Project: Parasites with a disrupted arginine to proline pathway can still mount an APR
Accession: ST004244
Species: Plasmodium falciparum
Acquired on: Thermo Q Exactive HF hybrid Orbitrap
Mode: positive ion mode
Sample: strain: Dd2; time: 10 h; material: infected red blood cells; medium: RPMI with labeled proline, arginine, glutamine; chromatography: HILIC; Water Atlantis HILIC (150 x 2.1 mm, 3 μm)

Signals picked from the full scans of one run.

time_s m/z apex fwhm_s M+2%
435 74.096 3.5e6 1 -
435 196.170 3.4e6 2 -
435 650.438 3.0e6 5 8
435 216.085 8.9e5 2 -
435 141.000 5.5e5 1 -
435 150.058 5.7e5 4 -
435 666.433 4.1e5 4 9
435 279.093 6.7e5 35 3
435 194.154 5.3e5 12 -
435 318.166 5.2e5 23 -
436 74.096 3.5e6 2 -
436 132.102 1.7e6 1 -
436 187.225 7.5e5 2 -
436 144.982 4.6e5 4 -
436 100.075 3.1e6 2 -
436 146.165 9.3e5 1 -
437 216.085 1.0e6 2 -
437 141.000 5.7e5 4 -
437 753.586 4.9e5 5 12
437 731.605 3.5e6 4 10
437 196.169 3.5e6 1 -
437 74.096 2.8e6 4 -
437 729.589 1.3e6 4 -
437 706.593 7.8e5 4 5
437 199.188 6.3e5 5 -
437 278.174 5.5e5 4 -
437 132.102 3.4e6 3 -
438 146.165 8.5e5 2 -
438 100.075 2.8e6 2 -
438 231.116 6.5e5 9 -
438 280.190 4.5e5 4 -
438 86.096 1.3e6 3 -
439 717.589 7.0e5 4 10
439 184.073 1.2e6 2 -
439 78.173 5.4e5 1 -
439 260.124 6.0e5 4 -
440 141.000 6.1e5 3 -
440 124.087 7.6e5 4 -
441 100.076 2.7e6 2 -
441 184.073 1.6e6 4 -
441 158.027 1.7e6 8 -
441 74.096 1.6e6 1 -
441 78.173 1.0e6 4 -
441 636.422 6.9e5 5 -
441 78.174 6.2e5 4 -
441 78.285 4.4e5 3 -
441 196.169 3.4e6 5 -
441 187.225 7.3e5 4 -
441 726.057 4.7e5 4 -
442 701.558 2.6e6 4 -
442 132.102 6.6e5 3 -
442 226.951 7.1e5 2 -
442 294.206 6.9e5 9 -
442 723.540 6.0e5 6 -
443 86.096 9.2e5 2 -
443 74.096 1.8e6 2 -
443 689.557 1.6e6 3 8
443 124.087 8.0e5 4 -
443 90.977 1.4e6 1 -
443 146.165 8.4e5 6 -
443 187.225 8.0e5 6 -
443 793.542 7.6e5 4 -
443 104.107 6.8e5 3 -
443 141.000 5.4e5 2 -
443 144.982 4.3e5 2 -
444 158.964 2.0e6 1 -
444 74.096 1.8e6 2 -
444 675.542 1.0e6 3 8
444 194.117 6.9e5 3 -
444 247.144 5.9e5 3 -
445 711.539 6.6e5 4 -
445 100.075 2.3e6 1 -
445 269.125 7.7e5 3 -
446 697.524 1.5e6 3 10
446 216.099 5.5e5 3 -
446 765.511 4.9e5 3 -
447 218.151 4.5e5 7 -
447 226.945 2.5e6 3 -
447 771.852 1.8e6 6 -
448 185.115 5.4e5 13 -
448 703.364 8.0e5 6 -
448 737.358 1.1e6 5 -
448 771.350 1.1e6 6 -
448 304.058 4.9e5 3 -
448 772.854 4.4e5 6 -
448 668.869 2.2e6 6 -
448 78.094 4.7e5 6 -
448 85.648 4.1e5 6 -
449 91.980 1.6e6 7 -
449 70.540 6.0e5 6 -
449 107.728 4.7e5 7 -
449 107.727 6.1e5 7 -
449 90.730 5.7e5 7 -
449 295.942 1.4e6 7 -
450 236.071 4.3e6 8 -
450 226.961 6.5e5 8 -
450 669.370 6.4e5 6 -
450 158.960 6.8e5 3 -
451 226.946 3.5e6 4 -
451 636.879 7.4e5 7 -
451 430.896 4.2e5 2 -
451 158.960 5.8e5 4 -
451 296.942 4.8e5 7 -
451 132.003 6.8e5 7 -
452 236.164 1.1e6 4 -
453 102.128 6.7e5 3 -
453 226.946 1.5e6 4 -
454 100.076 2.3e6 3 -
454 266.175 6.2e5 3 -
454 198.185 3.5e6 3 -
454 187.225 7.5e5 3 -
454 141.000 4.8e5 6 -
454 158.027 1.3e6 3 -
454 280.190 6.9e5 5 -
455 126.137 7.5e5 1 -
455 170.100 1.3e6 1 -
455 124.087 7.5e5 4 -
456 198.185 3.9e6 3 -
456 80.131 1.7e6 1 -
456 118.123 1.7e6 1 -
456 100.075 2.6e6 3 -
456 72.081 5.1e5 5 -
456 162.050 4.8e5 3 -
457 118.086 6.4e5 5 -
457 238.087 5.6e5 4 -
457 216.085 1.0e6 8 -
457 216.922 1.4e6 2 -
458 227.955 2.7e6 5 -
458 218.919 4.6e5 2 -
458 80.131 3.3e6 3 -
458 196.170 3.1e6 9 -
458 306.074 2.0e6 5 -
458 223.152 1.6e6 1 -
458 662.823 5.9e5 3 -
458 176.128 4.3e5 3 -
458 730.810 4.3e5 3 -
458 526.849 1.1e6 6 -
458 594.836 8.9e5 4 -
458 124.087 8.2e5 4 -
458 572.854 4.7e5 4 -
459 74.096 1.9e6 1 -
459 390.873 1.5e6 7 -
459 158.027 1.5e6 3 -
459 458.861 1.1e6 7 -
459 504.867 1.3e6 7 4
459 436.879 2.3e6 7 -
459 368.891 1.8e6 8 -
459 186.912 1.6e6 8 -
459 170.100 3.2e6 3 -
460 74.096 2.4e6 2 -
460 306.870 1.9e6 6 -
460 510.833 1.1e6 6 -
460 578.820 7.5e5 6 -
460 244.130 6.7e5 2 -
460 244.896 4.6e5 6 -
460 374.857 2.9e6 6 -
460 352.875 2.6e6 6 -
460 442.845 2.0e6 6 2
460 158.027 1.7e6 2 -
460 404.847 1.4e6 5 -
460 124.938 1.3e6 3 -
460 426.829 9.5e5 5 -
460 278.922 8.8e5 8 -
460 494.817 4.9e5 6 -
460 516.799 4.8e5 5 -
460 646.807 4.5e5 6 -
460 584.786 4.1e5 5 -
460 442.260 4.1e5 4 -
460 330.894 4.0e5 5 -
460 382.865 1.9e6 5 -
460 223.152 1.7e6 1 -
460 187.225 1.1e6 3 -
460 194.115 8.9e5 7 -
460 266.175 8.2e5 3 -
461 100.076 2.9e6 4 -
462 254.107 7.7e5 4 -
462 118.123 7.2e5 2 -
462 253.108 1.4e6 4 -
462 124.938 1.3e6 3 -
462 158.027 2.0e6 3 -
462 141.000 7.3e5 10 -
462 106.086 4.3e5 4 -
463 74.096 2.6e6 4 -
463 108.084 2.0e6 1 -
463 144.982 7.0e5 9 -
463 198.185 4.2e6 2 -
463 152.048 1.1e6 1 -
463 124.087 7.6e5 3 -
463 238.143 5.2e5 4 -
464 104.070 2.6e6 1 -
464 126.137 1.0e6 6 -
464 118.065 6.9e5 15 -
464 90.073 1.8e6 1 -
464 284.009 7.6e5 3 -
464 288.289 4.9e5 32 -
464 288.022 1.2e6 3 -
464 106.086 8.2e5 3 -
464 148.034 8.1e5 3 -
464 91.057 1.9e6 3 -
465 104.070 3.0e6 2 2
